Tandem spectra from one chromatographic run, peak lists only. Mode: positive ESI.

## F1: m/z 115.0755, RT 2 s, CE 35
#mass/charge | INTENSITY
69.0840 | 52
70.0660 | 85
88.0764 | 100
92.9386 | 57

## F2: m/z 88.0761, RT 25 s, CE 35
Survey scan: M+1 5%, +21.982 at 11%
#mass/charge | INTENSITY
70.0658 | 22
88.0762 | 100

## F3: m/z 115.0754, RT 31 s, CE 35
#mass/charge | INTENSITY
53.3396 | 43
70.0658 | 64
74.9284 | 100
85.5829 | 58
92.9487 | 68

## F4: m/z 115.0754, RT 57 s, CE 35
#mass/charge | INTENSITY
52.2200 | 42
62.6113 | 52
69.3632 | 52
70.0660 | 100
74.9285 | 50
88.0764 | 74

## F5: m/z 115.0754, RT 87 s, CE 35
#mass/charge | INTENSITY
56.6287 | 39
57.2182 | 36
57.6452 | 41
62.5293 | 40
70.0660 | 55
72.7002 | 50
74.9282 | 100
88.0764 | 49
106.4373 | 46

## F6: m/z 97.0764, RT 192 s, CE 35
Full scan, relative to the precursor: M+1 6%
#mass/charge | INTENSITY
56.0503 | 2
97.0765 | 100

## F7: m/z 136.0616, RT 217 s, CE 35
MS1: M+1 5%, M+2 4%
#mass/charge | INTENSITY
50.7676 | 60
64.4624 | 65
65.3220 | 85
91.6128 | 75
110.0719 | 100
118.5668 | 94

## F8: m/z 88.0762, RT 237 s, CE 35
#mass/charge | INTENSITY
70.0657 | 8
72.0814 | 100

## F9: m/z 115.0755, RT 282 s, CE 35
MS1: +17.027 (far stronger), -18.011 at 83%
#mass/charge | INTENSITY
56.0504 | 54
70.0660 | 92
73.9608 | 33
84.0452 | 100
88.0764 | 90
112.1486 | 32

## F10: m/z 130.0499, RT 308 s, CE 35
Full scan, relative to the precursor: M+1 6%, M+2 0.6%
#mass/charge | INTENSITY
84.0450 | 100
130.0500 | 21

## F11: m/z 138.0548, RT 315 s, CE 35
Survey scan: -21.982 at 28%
#mass/charge | INTENSITY
56.9658 | 35
68.9987 | 33
86.9603 | 37
121.0403 | 100

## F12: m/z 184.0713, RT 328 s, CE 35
#mass/charge | INTENSITY
59.6429 | 68
86.0972 | 100
182.5059 | 74

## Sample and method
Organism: Homo sapiens
Instrument: Thermo Q Exactive Orbitrap
This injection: material: primary NK cells from blood; time: day 3; treatment: IL-2 and IL-15 stimulation
Title: Primary human and mouse NK cell metabolomics
